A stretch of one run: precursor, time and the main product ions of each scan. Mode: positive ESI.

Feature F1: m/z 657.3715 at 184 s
(432.827, 92), (519.295, 76), (523.693, 83), (526.002, 86), (526.815, 105), (548.812, 126), (581.217, 99), (593.740, 108), (603.744, 88), (657.378, 1000)

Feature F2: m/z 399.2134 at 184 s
(172.122, 768), (185.112, 752), (217.109, 884), (223.047, 1000), (337.156, 698), (341.231, 798), (349.989, 636), (356.107, 682), (388.716, 915), (397.202, 705)

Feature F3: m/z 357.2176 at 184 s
(115.039, 521), (188.104, 602), (202.108, 531), (253.913, 536), (297.165, 439), (310.911, 602), (315.667, 541), (315.923, 714), (341.153, 699), (357.217, 1000)

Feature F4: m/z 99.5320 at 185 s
(79.021, 566), (87.007, 246), (88.024, 1000), (97.008, 571)

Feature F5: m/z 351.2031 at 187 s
(89.059, 924), (101.079, 502), (133.086, 1000), (141.063, 375), (166.090, 351), (239.141, 326), (271.077, 337), (283.176, 330), (330.895, 416), (333.103, 333)

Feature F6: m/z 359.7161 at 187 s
(89.054, 400), (133.068, 354), (133.085, 1000), (177.113, 589), (199.149, 377), (228.176, 354), (250.158, 464), (284.140, 431), (351.196, 563), (354.217, 407)

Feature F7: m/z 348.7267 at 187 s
(89.058, 373), (111.082, 186), (133.085, 1000), (177.111, 210), (185.108, 212), (221.134, 222), (283.171, 194), (309.952, 224), (311.890, 190), (325.158, 220)

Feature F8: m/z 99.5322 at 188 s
(79.017, 77), (80.996, 277), (88.022, 1000), (97.028, 968), (97.859, 313)

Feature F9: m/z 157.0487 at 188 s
(113.058, 138), (115.968, 212), (142.985, 367), (144.058, 34), (157.049, 1000)

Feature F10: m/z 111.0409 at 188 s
(97.029, 1000), (99.012, 758), (101.891, 100), (108.018, 460)

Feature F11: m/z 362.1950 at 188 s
(89.060, 686), (89.078, 95), (117.092, 116), (131.068, 165), (133.086, 1000), (177.111, 369), (199.127, 93), (221.139, 186), (239.149, 112), (314.939, 99)

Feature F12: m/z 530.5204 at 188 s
(285.876, 226), (346.201, 242), (399.489, 237), (406.858, 298), (431.876, 245), (433.944, 362), (456.796, 229), (507.502, 1000), (519.012, 215), (520.023, 399)

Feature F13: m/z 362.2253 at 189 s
(89.060, 894), (102.069, 80), (133.086, 1000), (134.094, 132), (146.090, 101), (155.098, 133), (164.107, 121), (177.113, 856), (221.138, 193), (232.937, 80)

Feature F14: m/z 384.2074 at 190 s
(89.063, 39), (177.111, 83), (202.110, 40), (243.115, 44), (309.208, 41), (327.207, 35), (373.219, 49), (381.696, 36), (382.203, 49), (384.205, 1000)

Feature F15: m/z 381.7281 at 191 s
(133.083, 945), (202.104, 530), (210.115, 605), (232.141, 610), (258.973, 470), (259.087, 555), (262.135, 455), (298.172, 815), (359.183, 735), (373.207, 1000)

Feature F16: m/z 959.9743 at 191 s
(375.149, 215), (464.869, 151), (480.895, 142), (499.588, 163), (507.515, 135), (662.222, 290), (788.692, 126), (901.913, 181), (941.502, 130), (959.966, 1000)

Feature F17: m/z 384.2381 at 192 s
(89.060, 524), (102.067, 52), (133.086, 1000), (134.091, 60), (155.099, 64), (177.112, 594), (199.126, 86), (221.138, 194), (239.151, 74), (283.177, 107)

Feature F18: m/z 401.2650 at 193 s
(89.060, 703), (133.086, 1000), (177.111, 557), (232.130, 220), (233.069, 169), (254.146, 173), (283.172, 266), (381.194, 166), (395.227, 805), (395.729, 220)

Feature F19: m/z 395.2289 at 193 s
(89.061, 1000), (107.070, 86), (133.087, 733), (166.091, 120), (177.113, 273), (199.126, 91), (210.118, 88), (221.139, 135), (283.174, 116), (327.202, 88)

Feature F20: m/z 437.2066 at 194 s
(139.051, 263), (262.123, 249), (343.823, 242), (388.086, 263), (403.204, 334), (406.222, 240), (414.197, 1000), (414.694, 247), (423.826, 327), (435.184, 629)

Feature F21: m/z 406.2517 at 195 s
(89.060, 584), (131.071, 64), (133.086, 1000), (134.092, 64), (155.100, 104), (177.112, 564), (199.124, 117), (221.139, 223), (239.148, 59), (283.177, 64)

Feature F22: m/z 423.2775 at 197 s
(89.062, 801), (133.085, 627), (161.069, 215), (177.111, 845), (210.117, 199), (221.140, 264), (291.068, 222), (321.123, 206), (415.261, 311), (417.242, 1000)

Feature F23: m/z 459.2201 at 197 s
(207.069, 191), (209.104, 159), (303.114, 170), (425.225, 223), (425.721, 427), (428.228, 180), (431.174, 165), (436.213, 1000), (436.716, 416), (437.229, 187)

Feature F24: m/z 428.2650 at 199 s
(89.060, 593), (102.067, 93), (133.087, 1000), (134.090, 144), (146.094, 75), (177.112, 600), (199.124, 96), (221.140, 232), (283.175, 80), (327.199, 99)

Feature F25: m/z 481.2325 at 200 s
(189.041, 263), (233.074, 269), (251.078, 100), (277.097, 145), (436.721, 88), (446.857, 104), (448.232, 119), (458.226, 1000), (458.736, 360), (459.231, 129)

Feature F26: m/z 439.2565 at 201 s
(89.059, 1000), (144.076, 455), (177.111, 802), (184.128, 343), (188.109, 347), (199.121, 376), (272.890, 388), (273.976, 380), (374.808, 554), (415.253, 409)

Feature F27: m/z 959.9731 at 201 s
(193.085, 642), (362.162, 621), (481.102, 695), (616.949, 674), (665.905, 642), (682.717, 779), (765.264, 558), (816.784, 758), (950.080, 1000), (958.009, 1000)

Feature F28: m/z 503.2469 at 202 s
(233.068, 270), (251.079, 173), (277.096, 150), (458.727, 128), (469.249, 572), (469.750, 268), (470.747, 123), (472.253, 153), (480.241, 1000), (480.741, 775)

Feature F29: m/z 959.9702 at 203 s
(108.043, 63), (117.095, 93), (133.095, 89), (281.194, 65), (298.118, 96), (441.309, 71), (646.820, 73), (699.001, 84), (792.672, 88), (959.958, 1000)

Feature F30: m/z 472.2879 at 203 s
(89.060, 529), (102.067, 70), (133.086, 1000), (134.090, 77), (155.100, 134), (164.105, 88), (177.113, 653), (199.126, 179), (221.139, 318), (243.151, 101)

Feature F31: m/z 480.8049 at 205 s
(89.060, 427), (133.086, 1000), (134.092, 74), (166.092, 87), (177.113, 573), (188.104, 190), (221.140, 147), (232.132, 113), (283.175, 170), (472.285, 107)

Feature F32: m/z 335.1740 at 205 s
(189.046, 97), (218.099, 125), (225.933, 83), (233.067, 121), (240.115, 180), (262.141, 89), (277.091, 98), (278.102, 83), (333.065, 1000), (335.172, 535)

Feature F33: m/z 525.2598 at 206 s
(251.081, 334), (277.094, 525), (284.140, 414), (458.235, 406), (491.264, 579), (491.761, 332), (492.266, 386), (494.261, 505), (502.251, 656), (502.741, 1000)

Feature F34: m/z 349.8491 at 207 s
(89.059, 81), (189.042, 60), (207.054, 60), (218.099, 111), (233.072, 86), (240.109, 74), (262.125, 86), (277.096, 130), (321.124, 85), (349.847, 1000)

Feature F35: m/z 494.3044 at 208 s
(89.060, 786), (107.071, 85), (133.086, 1000), (134.085, 75), (177.112, 949), (199.125, 128), (221.140, 439), (243.150, 79), (283.174, 134), (309.191, 86)

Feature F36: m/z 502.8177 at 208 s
(87.048, 79), (89.059, 492), (133.086, 1000), (166.091, 112), (177.112, 594), (210.116, 108), (221.137, 106), (254.141, 86), (265.166, 76), (283.177, 113)

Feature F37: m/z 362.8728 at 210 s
(89.061, 693), (130.047, 390), (133.086, 417), (189.044, 837), (207.056, 646), (233.073, 1000), (240.116, 676), (251.081, 758), (262.128, 453), (277.099, 513)

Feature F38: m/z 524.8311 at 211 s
(89.060, 614), (131.075, 109), (133.088, 1000), (134.089, 309), (177.112, 877), (221.136, 213), (232.130, 283), (239.151, 121), (498.491, 151), (508.006, 113)

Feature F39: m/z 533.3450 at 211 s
(133.087, 1000), (391.187, 736), (396.846, 648), (447.232, 517), (483.849, 522), (486.805, 544), (507.502, 692), (516.517, 577), (517.857, 593), (527.805, 720)

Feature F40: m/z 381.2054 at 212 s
(89.061, 736), (107.070, 105), (124.080, 115), (133.087, 1000), (134.093, 120), (155.099, 104), (177.115, 457), (207.053, 109), (379.197, 603), (381.206, 319)

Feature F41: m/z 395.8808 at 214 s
(133.088, 131), (177.113, 115), (189.044, 126), (207.057, 101), (233.067, 127), (240.114, 111), (251.081, 121), (393.872, 1000), (394.206, 894), (395.878, 570)

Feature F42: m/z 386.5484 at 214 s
(89.061, 1000), (133.086, 695), (177.113, 468), (188.103, 232), (196.087, 245), (197.092, 188), (233.067, 196), (262.125, 271), (271.124, 298), (283.173, 394)

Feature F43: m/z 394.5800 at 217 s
(89.060, 431), (133.086, 1000), (164.106, 410), (166.096, 216), (168.110, 192), (177.110, 892), (221.151, 243), (233.068, 190), (316.883, 211), (327.196, 194)

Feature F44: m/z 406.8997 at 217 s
(89.060, 588), (133.086, 1000), (146.093, 85), (164.103, 70), (177.113, 618), (199.126, 88), (221.140, 251), (265.165, 65), (283.176, 150), (327.200, 110)

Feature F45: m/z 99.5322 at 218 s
(79.019, 1000), (97.007, 662), (97.028, 612)

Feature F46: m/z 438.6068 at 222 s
(89.060, 672), (102.068, 120), (133.087, 1000), (134.091, 124), (146.097, 130), (164.104, 123), (177.113, 359), (178.116, 110), (221.138, 182), (283.176, 153)

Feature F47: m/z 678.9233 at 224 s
(89.060, 469), (133.086, 1000), (177.113, 600), (221.140, 452), (265.166, 171), (327.203, 168), (371.227, 292), (388.261, 163), (645.351, 159), (678.920, 141)

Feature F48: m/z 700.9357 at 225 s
(89.062, 279), (131.072, 158), (133.086, 755), (177.112, 672), (181.050, 134), (188.105, 142), (221.143, 259), (232.131, 93), (699.414, 1000), (700.928, 190)

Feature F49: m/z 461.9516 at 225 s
(89.060, 994), (131.074, 92), (133.087, 1000), (134.089, 140), (146.097, 180), (177.114, 931), (221.140, 116), (265.170, 192), (283.177, 100), (446.851, 90)

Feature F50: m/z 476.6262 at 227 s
(89.060, 287), (113.060, 81), (133.086, 1000), (155.097, 82), (175.100, 88), (177.113, 330), (178.116, 138), (221.139, 226), (239.149, 116), (283.171, 94)

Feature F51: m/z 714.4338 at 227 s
(102.066, 303), (133.088, 1000), (219.120, 260), (221.132, 340), (327.200, 419), (461.417, 305), (524.255, 278), (587.706, 298), (691.592, 360), (699.131, 258)

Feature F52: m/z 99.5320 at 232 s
(97.529, 1000)

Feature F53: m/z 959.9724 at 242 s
(153.093, 90), (655.846, 84), (680.990, 94), (704.738, 83), (745.267, 89), (768.669, 84), (834.644, 83), (857.599, 118), (900.829, 83), (959.965, 1000)

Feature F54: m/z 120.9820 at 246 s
(84.961, 1000), (102.961, 92), (120.981, 450)

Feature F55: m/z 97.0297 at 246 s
(97.009, 1000), (97.027, 327)

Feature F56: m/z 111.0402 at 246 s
(88.025, 966), (92.019, 224), (97.027, 1000), (98.903, 87), (99.034, 102), (109.034, 439)

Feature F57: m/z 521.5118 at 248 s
(113.067, 228), (133.088, 677), (157.083, 247), (177.111, 457), (221.138, 346), (498.490, 451), (503.269, 269), (506.068, 271), (507.500, 1000), (513.865, 286)

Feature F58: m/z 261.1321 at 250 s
(162.074, 68), (206.994, 65), (218.900, 77), (225.066, 47), (242.104, 50), (243.005, 62), (250.947, 59), (261.135, 1000)

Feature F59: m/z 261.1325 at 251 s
(199.049, 73), (225.118, 134), (233.954, 112), (242.077, 30), (243.017, 115), (251.938, 38), (261.133, 1000)

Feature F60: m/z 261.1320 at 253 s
(87.068, 105), (163.826, 18), (166.079, 35), (187.048, 99), (202.111, 111), (203.907, 23), (207.051, 73), (244.940, 63), (259.265, 60), (261.133, 1000)

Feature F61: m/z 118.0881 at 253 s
(96.021, 224), (100.022, 119), (118.086, 1000)

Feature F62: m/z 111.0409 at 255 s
(79.016, 704), (88.026, 958), (99.012, 1000)

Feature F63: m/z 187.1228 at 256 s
(84.959, 40), (187.120, 1000)

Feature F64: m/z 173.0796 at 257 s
(96.021, 245), (124.979, 218), (151.066, 261), (157.005, 197), (173.080, 1000)

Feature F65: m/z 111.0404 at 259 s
(88.024, 407), (97.029, 1000), (102.870, 129), (105.014, 468)

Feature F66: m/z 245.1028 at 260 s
(185.094, 100), (202.084, 281), (204.929, 342), (228.992, 327), (245.103, 1000)

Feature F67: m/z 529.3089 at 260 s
(133.085, 193), (133.113, 184), (203.916, 195), (207.054, 161), (233.074, 174), (374.846, 177), (456.218, 156), (479.841, 160), (507.501, 192), (529.303, 1000)

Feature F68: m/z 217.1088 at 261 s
(171.972, 105), (215.028, 107), (217.106, 1000)

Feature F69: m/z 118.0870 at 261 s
(110.043, 139), (116.001, 124), (118.085, 1000)

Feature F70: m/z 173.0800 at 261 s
(96.994, 225), (130.964, 267), (156.976, 193), (173.078, 1000)

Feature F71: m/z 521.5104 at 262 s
(113.987, 219), (117.118, 240), (306.182, 215), (343.805, 238), (404.772, 254), (482.808, 287), (498.489, 268), (507.496, 1000), (507.991, 303), (509.495, 268)

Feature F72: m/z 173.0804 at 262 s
(153.070, 119), (155.147, 108), (160.988, 99), (173.077, 1000)

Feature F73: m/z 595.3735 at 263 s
(89.060, 949), (118.093, 650), (168.112, 638), (221.148, 537), (284.847, 514), (549.332, 565), (558.322, 650), (576.351, 531), (592.876, 1000), (593.366, 582)

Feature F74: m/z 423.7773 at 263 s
(102.093, 895), (103.075, 1000), (131.117, 768), (177.111, 878), (285.177, 669), (305.881, 657), (313.345, 872), (329.902, 826), (379.144, 686), (382.818, 744)

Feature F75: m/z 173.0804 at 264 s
(149.022, 1000), (150.015, 974), (157.092, 831)

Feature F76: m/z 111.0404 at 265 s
(88.008, 222), (88.025, 1000), (89.021, 226), (90.005, 40), (91.068, 194), (91.087, 175), (97.028, 230), (100.038, 92)

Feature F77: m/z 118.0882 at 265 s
(99.005, 141), (100.023, 99), (101.000, 113), (118.088, 1000)

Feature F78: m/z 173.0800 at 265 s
(137.976, 134), (156.960, 149), (173.077, 1000)

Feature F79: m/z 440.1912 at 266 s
(89.059, 259), (161.084, 140), (175.112, 185), (205.001, 167), (221.925, 135), (323.881, 167), (367.018, 264), (406.935, 179), (431.193, 203), (440.191, 1000)

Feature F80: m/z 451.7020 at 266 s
(173.133, 581), (254.139, 525), (302.194, 505), (328.811, 662), (356.885, 495), (359.031, 545), (415.112, 500), (431.187, 894), (440.186, 1000), (440.248, 677)

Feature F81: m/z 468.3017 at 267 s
(89.058, 181), (103.075, 1000), (104.078, 181), (133.087, 466), (147.105, 252), (161.117, 208), (267.183, 210), (316.350, 240), (401.379, 220), (430.838, 220)

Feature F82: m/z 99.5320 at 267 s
(88.025, 838), (91.022, 1000), (97.029, 169)

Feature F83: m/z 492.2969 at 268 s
(103.077, 322), (105.085, 154), (177.114, 209), (187.114, 110), (195.107, 119), (202.116, 107), (227.140, 157), (241.144, 122), (395.857, 112), (492.298, 1000)

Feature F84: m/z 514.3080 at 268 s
(103.077, 257), (133.086, 117), (235.081, 100), (279.061, 91), (374.332, 111), (467.088, 94), (511.286, 99), (511.794, 89), (511.884, 88), (514.304, 1000)

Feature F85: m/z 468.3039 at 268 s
(103.076, 1000), (117.091, 559), (191.130, 632), (213.105, 529), (263.842, 520), (331.405, 549), (362.877, 510), (368.296, 500), (372.710, 524), (468.303, 873)

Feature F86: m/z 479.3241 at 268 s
(106.049, 386), (117.090, 378), (129.090, 390), (133.085, 618), (147.101, 1000), (180.122, 408), (181.093, 386), (287.152, 363), (419.818, 363), (432.231, 363)

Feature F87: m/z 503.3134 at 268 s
(103.076, 1000), (104.077, 484), (133.089, 582), (147.102, 530), (177.108, 318), (191.128, 441), (328.380, 307), (432.822, 307), (447.958, 278), (459.998, 338)

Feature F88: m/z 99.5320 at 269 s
(81.520, 515), (87.756, 272), (88.019, 593), (90.524, 425), (99.531, 1000)

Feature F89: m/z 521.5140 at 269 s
(103.077, 646), (117.091, 655), (133.079, 363), (147.099, 392), (277.100, 390), (498.494, 762), (507.495, 1000), (508.006, 680), (511.032, 385), (519.324, 370)

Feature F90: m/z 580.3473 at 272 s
(103.078, 389), (133.090, 254), (147.101, 211), (191.128, 162), (311.197, 92), (419.245, 121), (577.326, 112), (577.847, 176), (578.346, 136), (580.348, 1000)

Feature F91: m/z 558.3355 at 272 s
(117.091, 630), (133.084, 688), (147.101, 1000), (203.114, 556), (345.992, 529), (360.153, 492), (388.850, 651), (463.051, 550), (555.382, 539), (556.355, 730)

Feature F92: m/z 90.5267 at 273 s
(88.024, 1000)

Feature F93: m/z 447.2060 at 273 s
(105.069, 258), (133.066, 1000), (173.125, 272), (232.109, 255), (294.362, 307), (297.131, 423), (347.396, 250), (389.853, 591), (418.838, 285), (445.231, 265)

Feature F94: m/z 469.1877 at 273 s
(103.075, 119), (159.104, 108), (168.089, 182), (177.109, 115), (191.125, 132), (329.899, 206), (366.794, 124), (369.854, 148), (374.918, 220), (469.183, 1000)

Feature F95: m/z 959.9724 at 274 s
(203.106, 60), (281.036, 79), (333.042, 67), (545.085, 63), (630.262, 103), (744.470, 52), (791.622, 49), (808.107, 63), (850.428, 49), (959.965, 1000)

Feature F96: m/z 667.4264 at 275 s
(117.088, 84), (123.117, 65), (161.114, 134), (177.110, 84), (205.154, 69), (309.221, 71), (317.365, 98), (429.328, 73), (665.909, 138), (667.423, 1000)

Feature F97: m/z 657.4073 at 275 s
(103.074, 1000), (117.092, 546), (129.092, 418), (132.073, 418), (133.086, 554), (162.122, 462), (241.076, 406), (314.843, 498), (339.730, 395), (402.279, 446)

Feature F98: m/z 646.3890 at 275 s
(103.077, 224), (117.090, 202), (133.088, 778), (147.099, 245), (161.119, 207), (527.294, 195), (527.520, 219), (643.897, 212), (644.008, 222), (646.381, 1000)

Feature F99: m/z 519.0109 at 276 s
(103.074, 310), (227.930, 213), (278.134, 219), (292.132, 230), (337.879, 226), (395.804, 207), (425.742, 224), (439.014, 207), (498.499, 358), (507.505, 1000)

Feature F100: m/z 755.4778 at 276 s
(147.101, 56), (161.116, 69), (250.186, 57), (263.155, 54), (375.805, 58), (388.822, 75), (394.779, 56), (607.201, 66), (690.809, 59), (755.477, 1000)

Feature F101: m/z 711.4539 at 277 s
(103.077, 131), (170.098, 59), (209.073, 60), (221.131, 60), (425.221, 84), (491.818, 74), (557.730, 64), (598.733, 58), (709.941, 84), (711.451, 1000)

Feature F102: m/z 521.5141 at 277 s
(103.075, 557), (194.964, 314), (195.122, 218), (378.848, 198), (451.243, 200), (454.489, 236), (457.190, 240), (498.495, 901), (499.089, 204), (507.497, 1000)

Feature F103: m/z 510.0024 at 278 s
(103.076, 348), (117.091, 297), (133.083, 499), (406.480, 294), (451.485, 440), (498.495, 777), (507.498, 1000), (508.023, 391), (508.265, 386), (508.351, 301)

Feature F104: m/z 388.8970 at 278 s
(133.086, 869), (245.866, 489), (254.879, 484), (332.859, 806), (334.859, 434), (336.821, 457), (344.186, 493), (370.892, 534), (386.900, 1000), (388.898, 869)

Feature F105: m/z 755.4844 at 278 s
(292.890, 130), (443.329, 135), (462.013, 209), (497.334, 149), (505.855, 143), (673.848, 217), (695.380, 162), (720.296, 151), (751.533, 164), (755.479, 1000)

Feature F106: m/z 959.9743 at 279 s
(256.052, 144), (434.938, 146), (515.216, 141), (546.027, 134), (564.231, 149), (646.793, 249), (687.651, 138), (693.166, 164), (882.735, 137), (959.970, 1000)

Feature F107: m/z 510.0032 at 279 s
(103.077, 1000), (117.092, 246), (147.104, 569), (161.116, 175), (177.112, 248), (191.138, 196), (498.470, 152), (498.501, 235), (507.490, 278), (507.999, 172)

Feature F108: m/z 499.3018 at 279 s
(103.076, 228), (117.098, 103), (177.115, 83), (221.135, 116), (245.081, 178), (388.844, 82), (412.872, 75), (496.295, 124), (496.804, 90), (499.296, 1000)

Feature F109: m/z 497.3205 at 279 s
(87.080, 258), (103.062, 242), (103.076, 1000), (117.092, 525), (147.105, 431), (161.114, 230), (191.128, 214), (216.142, 220), (221.144, 358), (314.168, 219)

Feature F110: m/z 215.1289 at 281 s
(105.055, 1000), (123.068, 134), (193.946, 119)

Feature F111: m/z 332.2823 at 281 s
(88.075, 117), (148.097, 103), (149.051, 100), (164.966, 118), (189.021, 120), (254.883, 104), (269.146, 110), (273.950, 123), (327.844, 125), (332.281, 1000)

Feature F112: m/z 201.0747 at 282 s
(140.071, 77), (173.926, 28), (175.065, 62), (193.947, 139), (201.074, 1000)

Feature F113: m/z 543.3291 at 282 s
(103.075, 144), (177.115, 140), (223.154, 106), (343.213, 92), (465.286, 120), (498.491, 119), (502.839, 111), (507.488, 125), (540.843, 184), (543.330, 1000)

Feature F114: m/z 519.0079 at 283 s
(117.092, 157), (131.106, 251), (287.147, 149), (433.944, 157), (489.490, 162), (498.489, 634), (498.991, 176), (504.379, 172), (507.500, 1000), (510.319, 182)

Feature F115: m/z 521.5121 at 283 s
(345.852, 391), (386.473, 394), (451.485, 430), (454.930, 467), (498.497, 838), (507.502, 1000), (510.989, 384), (516.507, 457), (519.010, 530), (519.323, 646)

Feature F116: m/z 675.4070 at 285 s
(102.072, 121), (103.076, 538), (117.093, 126), (147.105, 104), (161.115, 144), (171.133, 128), (423.206, 106), (672.934, 266), (673.431, 282), (675.404, 1000)

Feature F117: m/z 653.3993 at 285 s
(103.078, 414), (133.087, 170), (191.124, 137), (382.666, 143), (507.294, 152), (545.951, 132), (595.910, 139), (650.394, 193), (650.886, 203), (653.390, 1000)

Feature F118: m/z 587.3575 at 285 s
(87.047, 691), (151.083, 825), (266.846, 758), (331.184, 728), (350.378, 612), (403.183, 758), (425.222, 788), (545.481, 703), (571.375, 1000), (587.352, 703)

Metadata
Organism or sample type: Homo sapiens
Instrument: maXis
Preparation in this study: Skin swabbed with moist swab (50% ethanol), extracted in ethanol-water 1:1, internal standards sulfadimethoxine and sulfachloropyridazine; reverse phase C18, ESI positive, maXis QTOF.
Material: facial skin swab
Method: C18 reverse phase, ESI positive, maXis
Extract: ethanol-water 1:1
Clinical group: healthy
Title: Shiseido skin samples
